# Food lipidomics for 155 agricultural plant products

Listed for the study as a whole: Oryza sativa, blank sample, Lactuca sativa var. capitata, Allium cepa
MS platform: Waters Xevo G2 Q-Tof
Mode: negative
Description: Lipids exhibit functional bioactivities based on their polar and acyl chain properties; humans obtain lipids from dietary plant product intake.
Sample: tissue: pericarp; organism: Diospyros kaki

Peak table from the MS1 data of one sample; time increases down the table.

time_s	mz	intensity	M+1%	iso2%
221	932.510	1.2e2	-	-
221	299.200	4.8e2	-	-
221	195.812	3.3e2	-	-
221	892.539	3.1e2	-	-
221	320.722	2.3e2	-	-
221	669.447	3.3e2	-	-
221	790.516	2.8e2	-	-
221	796.546	2.6e2	-	-
221	847.519	2.0e2	-	-
222	144.881	2.7e2	-	-
222	1000.592	2.6e2	-	-
222	945.492	2.6e2	-	-
222	696.476	2.1e2	-	-
222	199.805	1.8e2	-	-
222	142.884	1.8e2	-	-
222	913.535	1.6e2	-	-
222	1565.074	3.2e2	88	-
222	671.472	1.5e2	-	-
222	918.491	1.3e2	-	-
223	836.547	3.1e2	-	-
223	144.924	2.5e2	-	-
223	902.501	2.1e2	-	-
224	1147.671	2.2e2	-	-
224	788.495	1.7e2	-	-
224	712.492	4.8e2	-	-
224	819.405	1.5e2	-	-
225	805.520	4.4e2	59	-
225	1001.583	1.8e2	-	-
225	1485.008	1.8e2	-	-
225	971.597	4.7e2	-	-
225	299.208	2.3e2	-	-
226	761.566	3.3e2	-	-
226	169.878	2.3e2	-	-
226	973.570	2.1e2	-	-
226	797.551	2.7e2	-	-
226	816.517	1.8e2	-	-
226	738.526	1.3e2	-	-
227	847.523	3.5e2	-	-
227	573.393	2.0e2	-	-
227	936.486	1.3e2	-	-
227	903.494	1.1e2	-	-
228	847.540	3.8e2	-	-
228	144.877	1.4e2	-	-
229	159.977	3.7e2	-	-
229	133.011	2.5e2	-	-
229	707.489	2.3e2	-	-
229	221.845	1.4e2	-	-
230	136.049	2.6e2	-	-
230	144.920	2.3e2	-	-
231	686.480	4.4e2	-	-
231	739.507	2.7e2	-	-
231	148.051	1.2e2	-	-
232	685.475	3.3e2	-	-
232	322.712	2.2e2	-	-
232	101.934	1.3e2	-	-
232	910.520	4.4e2	-	-
233	121.038	1.7e2	-	-
234	785.518	4.9e2	-	-
234	1552.108	3.0e2	-	-
234	838.570	2.9e2	-	-
234	786.507	2.4e2	-	-
234	102.930	1.4e2	-	-
235	320.715	3.8e2	-	-
235	1053.601	4.7e2	-	-
235	989.641	2.4e2	-	-
235	427.386	2.0e2	-	-
235	123.059	1.8e2	-	-
236	1023.631	2.8e2	-	-
236	437.401	2.8e2	-	-
236	219.849	1.5e2	-	-
237	660.477	4.4e2	-	-
237	182.836	1.0e2	-	-
238	925.570	4.6e2	-	-
238	818.545	2.8e2	-	-
238	788.544	1.2e2	-	-
239	803.552	2.5e2	-	-
240	838.543	3.5e2	76	-
240	976.636	2.5e2	-	-
240	840.574	3.8e2	-	-
240	101.934	1.4e2	-	-
241	973.622	3.2e2	79	110
241	1584.107	1.1e2	-	-
243	1520.083	4.2e2	121	-
244	791.540	1.3e2	-	-
245	816.526	4.7e2	-	-
245	849.550	3.5e2	-	-
245	144.881	3.0e2	-	-
245	142.882	1.7e2	-	-
246	180.840	4.1e2	-	-
246	1470.063	3.7e2	-	-
246	841.572	2.5e2	-	-
247	1004.624	2.9e2	-	-
247	818.543	2.8e2	-	-
247	940.514	2.7e2	-	-
247	121.042	2.5e2	-	-
247	299.206	2.3e2	-	-
247	820.551	2.2e2	-	-
247	134.037	1.7e2	-	-
247	146.879	1.6e2	-	-
247	819.537	2.4e2	-	-
247	485.287	2.1e2	-	-
247	195.811	1.7e2	-	-
248	854.538	3.6e2	-	-
248	107.026	2.3e2	-	-
248	870.560	2.1e2	-	-
249	320.718	2.0e2	-	-
249	949.614	4.5e2	53	-
249	109.039	4.2e2	-	-
249	814.438	3.4e2	-	-
249	975.651	2.8e2	-	-
249	1473.073	2.7e2	-	-
249	1446.046	2.4e2	-	-
249	197.806	2.0e2	-	-
249	795.537	1.9e2	-	-
250	726.508	5.2e2	-	-
250	788.537	3.4e2	-	-
250	1496.087	3.1e2	-	-
250	691.424	1.8e2	-	-
251	787.523	2.9e2	-	-
251	975.632	2.4e2	-	-
252	299.199	4.2e2	-	-
252	805.576	3.8e2	-	-
252	1472.084	3.5e2	-	-
252	689.482	3.3e2	-	-
252	782.509	3.0e2	-	-
252	101.937	1.6e2	-	-
252	916.535	1.5e2	-	-
252	847.567	2.9e2	-	-
252	1431.020	2.0e2	-	-
253	397.368	2.2e2	-	-
254	843.565	3.5e2	-	-
254	134.895	1.6e2	-	-
255	134.037	1.3e2	-	-
255	688.512	5.1e2	-	-
255	545.427	4.2e2	-	-
255	1521.081	3.0e2	-	-
255	866.564	2.9e2	-	-
255	322.718	1.4e2	-	-
255	938.388	1.3e2	-	-
256	320.720	2.5e2	-	-
256	1498.086	1.6e2	131	-
256	769.543	1.4e2	-	-
257	702.518	4.5e2	-	-
257	977.635	1.9e2	-	-
258	820.549	3.8e2	-	-
258	159.981	3.2e2	-	-
258	195.812	2.2e2	-	-
258	773.536	4.8e2	-	-
258	467.443	4.1e2	-	-
258	1524.099	2.8e2	-	-
258	896.568	2.2e2	-	-
258	553.503	2.1e2	-	-
258	121.040	9.9e1	-	-
258	695.475	3.2e2	-	-
258	809.548	3.0e2	-	-
258	160.841	2.5e2	-	-
258	942.577	2.1e2	-	-
258	411.385	1.4e2	-	-
259	1031.622	4.1e2	-	-
259	299.205	3.9e2	-	-
259	560.399	2.4e2	-	-
259	881.560	2.1e2	-	-
259	1482.045	1.1e2	-	-
259	134.900	1.1e2	-	-
259	197.808	3.4e2	-	-
259	1079.587	2.3e2	-	-
259	696.467	2.2e2	-	-
259	197.812	3.3e2	-	-
259	137.009	2.7e2	-	-
259	1016.588	1.8e2	-	-
259	842.571	4.2e2	-	-
259	1078.598	3.7e2	-	-
259	1003.655	2.4e2	-	-
259	1032.620	2.2e2	-	-
260	914.533	4.7e2	-	-
260	182.840	2.0e2	-	-
260	1008.635	3.6e2	-	-
260	728.518	2.8e2	-	-
260	983.625	2.6e2	-	-
260	966.627	2.3e2	-	-
260	107.024	2.1e2	-	-
260	1027.694	1.6e2	-	-
261	845.571	5.0e2	-	-
261	915.531	3.7e2	-	-
261	1105.646	2.6e2	-	-
261	559.414	3.6e2	-	-
261	219.846	3.4e2	-	-
261	1057.635	3.2e2	83	-
261	820.531	2.5e2	-	-
261	844.575	1.6e2	-	-
262	1042.605	3.7e2	-	-
262	197.816	1.3e2	-	-
262	815.556	1.2e2	-	-
262	1104.623	4.4e2	-	-
262	1031.641	3.7e2	-	-
262	820.560	3.6e2	-	-
262	842.586	4.5e2	-	-
262	792.515	4.4e2	-	-
262	808.554	3.2e2	-	-
262	833.618	3.0e2	-	-
